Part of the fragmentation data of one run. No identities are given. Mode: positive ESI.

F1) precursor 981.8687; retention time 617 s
mz,intensity
100.114,3
281.050,7
341.015,3
355.070,6
356.071,3
357.070,3
429.089,6
430.087,4
431.088,4
503.104,5
504.112,4
505.097,5
964.738,5
981.862,100

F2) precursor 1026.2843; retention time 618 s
mz,intensity
184.074,19
221.083,5
267.004,5
281.049,12
341.019,6
341.029,4
355.070,32
371.100,23
429.088,23
445.126,11
519.137,6
853.713,31
854.724,7
1026.297,100

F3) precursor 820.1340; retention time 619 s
mz,intensity
519.438,18
521.456,100
522.455,35
522.492,18
523.468,30
547.469,52
547.493,9
549.483,36
551.499,23
577.507,14
577.532,42
579.533,23
603.540,45
802.806,22

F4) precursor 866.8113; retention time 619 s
mz,intensity
59.065,1
88.113,18
184.077,1
521.452,2
545.460,2
550.482,1
551.492,1
575.510,1
579.520,2
799.786,1
849.720,3
864.011,3
866.808,100

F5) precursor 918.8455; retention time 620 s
mz,intensity
88.076,1
88.114,36
603.534,1
612.883,2
613.888,26
614.894,13
915.915,1
918.839,100

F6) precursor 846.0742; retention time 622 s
mz,intensity
184.075,41
252.270,13
545.464,29
546.469,14
546.560,78
548.486,24
572.578,52
575.507,14
578.522,10
601.515,34
602.526,46
758.537,29
758.593,100
828.720,29

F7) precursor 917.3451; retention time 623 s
mz,intensity
610.874,2
610.922,1
611.875,24
612.880,100
613.886,75
614.892,18
615.893,1
914.405,2
917.337,97

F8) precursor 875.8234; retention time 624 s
mz,intensity
263.236,4
552.505,5
573.486,5
574.489,10
575.501,63
576.504,99
577.516,55
578.519,88
601.517,55
602.520,100
603.534,19
604.535,26
840.747,5
858.760,29

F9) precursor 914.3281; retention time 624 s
mz,intensity
608.857,6
609.864,48
610.871,53
611.877,42
612.884,26
613.889,11
614.893,2
911.394,1
914.321,100

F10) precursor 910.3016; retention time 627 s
mz,intensity
357.066,1
431.087,1
604.837,2
605.838,10
606.846,12
607.851,12
608.858,9
609.858,5
609.880,2
610.870,6
611.875,5
612.882,2
905.750,3
910.295,100

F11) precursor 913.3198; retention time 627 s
mz,intensity
591.533,4
592.537,3
607.853,2
608.857,24
609.863,27
610.870,22
611.876,16
612.876,9
613.520,1
613.886,3
614.897,1
626.527,1
896.775,1
913.318,100

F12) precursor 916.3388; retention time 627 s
mz,intensity
610.871,5
611.877,45
612.883,41
613.888,16
614.891,2
913.395,1
916.335,100

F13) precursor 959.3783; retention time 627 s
mz,intensity
59.064,5
88.115,3
102.130,5
184.074,1
371.090,1
877.708,2
899.756,1
956.763,4
959.375,100

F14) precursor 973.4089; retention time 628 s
mz,intensity
88.111,10
549.485,17
550.484,38
575.513,24
576.492,14
576.503,13
577.506,30
578.530,21
603.515,22
603.542,13
604.534,34
673.579,12
674.589,12
973.410,100

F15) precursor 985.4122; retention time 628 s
mz,intensity
88.113,16
102.128,15
281.051,9
282.048,13
356.075,15
429.087,8
430.095,18
432.085,10
433.089,9
505.083,11
506.104,14
507.102,21
903.736,16
985.409,100

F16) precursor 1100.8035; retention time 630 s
mz,intensity
267.002,4
281.048,7
341.019,9
355.071,21
356.068,6
371.101,24
372.096,5
429.087,13
445.122,11
446.123,5
503.106,5
856.736,3
957.797,4
1100.811,100

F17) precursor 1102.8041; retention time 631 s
mz,intensity
281.054,6
341.018,5
355.070,17
356.070,10
357.070,8
371.102,16
372.100,6
373.097,8
429.088,8
445.118,8
446.119,6
1021.599,8
1037.630,5
1102.807,100

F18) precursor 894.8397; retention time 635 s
mz,intensity
88.113,22
184.067,6
324.099,6
325.089,6
576.370,11
577.376,8
577.398,6
623.511,17
807.555,23
817.611,7
829.655,100
847.655,14
859.699,71
877.722,30

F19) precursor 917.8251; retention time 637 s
mz,intensity
59.064,4
594.547,1
611.878,2
612.880,11
613.888,29
614.895,3
618.546,3
632.623,2
633.630,3
634.649,4
635.652,5
881.747,3
899.888,8
917.820,100

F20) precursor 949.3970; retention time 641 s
mz,intensity
59.065,1
88.112,1
603.539,1
604.544,1
605.539,1
612.888,17
613.896,8
613.934,2
627.537,1
643.936,4
644.939,29
645.941,15
646.957,1
949.398,100

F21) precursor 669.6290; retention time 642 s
mz,intensity
135.117,1
136.120,1
147.117,2
148.120,2
149.130,1
161.132,2
162.136,2
244.215,2
369.351,22
370.355,82
371.358,100
372.362,45
652.600,1
669.627,79

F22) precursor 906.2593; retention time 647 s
mz,intensity
265.251,2
429.087,2
577.515,2
578.522,3
603.532,29
604.535,63
605.548,51
606.550,100
607.556,7
608.566,3
631.561,2
632.564,4
888.804,4
906.259,8

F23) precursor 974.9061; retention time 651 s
mz,intensity
88.114,10
125.105,2
126.096,3
579.539,3
580.531,8
581.528,7
603.512,4
867.810,3
872.715,3
872.762,20
872.792,13
873.767,89
939.982,5
974.906,100

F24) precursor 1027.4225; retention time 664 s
mz,intensity
225.194,2
355.064,3
356.071,3
371.098,4
372.093,2
429.094,3
633.920,12
634.933,100
635.930,7
635.950,7
685.613,2
760.018,16
761.002,4
1027.423,100

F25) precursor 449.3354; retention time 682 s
mz,intensity
59.064,100
84.081,4
88.114,10
102.129,5
127.086,2
350.346,6
362.211,3
362.229,2
366.203,7
366.218,2
368.347,4
386.340,4
407.223,5

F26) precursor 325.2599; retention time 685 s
mz,intensity
84.081,6
88.113,100
196.141,6
208.169,15
223.107,14
224.175,5
238.156,19
242.183,11
264.987,23
283.169,7
307.219,5
308.168,5
308.260,15
325.260,63

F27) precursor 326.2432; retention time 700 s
mz,intensity
59.051,3
88.114,100
89.117,4
102.130,4
181.015,6
225.121,4
239.144,9
265.989,12
284.157,3
291.153,4
291.195,4
309.180,11
309.227,38
326.248,99

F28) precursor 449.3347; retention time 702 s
mz,intensity
59.063,100
88.114,8
102.129,9
103.134,3
116.138,3
248.958,3
326.945,4
350.333,6
366.221,18
368.338,4
368.354,5
389.196,6
414.283,4
431.259,4

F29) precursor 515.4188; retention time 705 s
mz,intensity
55.022,3
88.114,10
89.005,1
89.116,1
115.020,3
116.144,3
125.109,1
143.016,18
329.214,28
330.218,1
414.268,4
437.212,14
455.223,33
515.414,100

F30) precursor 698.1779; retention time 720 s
mz,intensity
498.147,2
521.138,10
579.150,1
594.167,18
638.156,100
656.163,10
698.177,57

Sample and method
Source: Homo sapiens
Sample: clinical group: control (non-SIDS death); material: postmortem serum; method: positive mode
Study: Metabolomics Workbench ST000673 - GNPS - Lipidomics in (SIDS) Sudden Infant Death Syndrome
